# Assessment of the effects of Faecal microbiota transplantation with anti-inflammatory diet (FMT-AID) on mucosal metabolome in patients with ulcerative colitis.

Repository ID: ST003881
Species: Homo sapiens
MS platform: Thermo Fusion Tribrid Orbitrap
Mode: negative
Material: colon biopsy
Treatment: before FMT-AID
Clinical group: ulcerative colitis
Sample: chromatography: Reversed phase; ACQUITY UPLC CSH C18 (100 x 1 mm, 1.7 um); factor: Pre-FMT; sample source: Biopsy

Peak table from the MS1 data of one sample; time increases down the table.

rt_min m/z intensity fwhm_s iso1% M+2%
11.51 209.0948 9.1e4 50 - -
11.51 400.3432 2.8e4 9 - -
11.51 449.1479 2.0e4 9 - -
11.51 534.2814 1.5e4 9 - -
11.51 227.2017 1.2e4 9 - -
11.51 103.0035 1.0e4 76 - -
11.51 299.2231 9.3e3 7 - -
11.51 169.0869 9.1e3 50 - -
11.54 277.2174 5.7e4 9 - -
11.54 765.5280 2.8e4 43 - -
11.54 464.1508 1.5e4 7 - -
11.54 162.9823 1.3e4 157 - -
11.57 485.2828 5.8e4 107 - -
11.57 91.0129 3.2e4 9 - -
11.57 510.2921 2.2e4 128 - -
11.57 598.5060 1.9e4 27 - -
11.57 325.1957 1.8e4 52 - -
11.57 786.5299 1.7e4 116 - -
11.57 425.1484 1.5e4 7 - -
11.57 325.1752 1.5e4 37 - -
11.57 572.2926 1.4e4 53 - -
11.57 850.5613 1.3e4 37 - -
11.57 800.5452 1.2e4 39 - -
11.57 422.2301 9.4e3 11 - -
11.57 381.2319 8.8e3 32 - -
11.57 149.0243 7.2e3 14 - -
11.60 550.3517 4.8e4 11 26 -
11.60 506.2868 2.7e4 9 - -
11.60 496.2682 2.7e4 59 - -
11.60 265.1572 1.8e4 30 - -
11.60 530.3253 1.8e4 18 - -
11.60 744.5637 1.6e4 23 - -
11.60 379.2688 1.5e4 117 - -
11.60 232.9319 1.4e4 233 - -
11.60 325.2480 1.4e4 23 - -
11.60 493.2934 1.3e4 46 - -
11.60 311.2285 1.2e4 25 - -
11.60 210.0982 1.1e4 43 - -
11.60 694.6367 8.8e3 21 - -
11.63 130.9280 1.5e4 53 - -
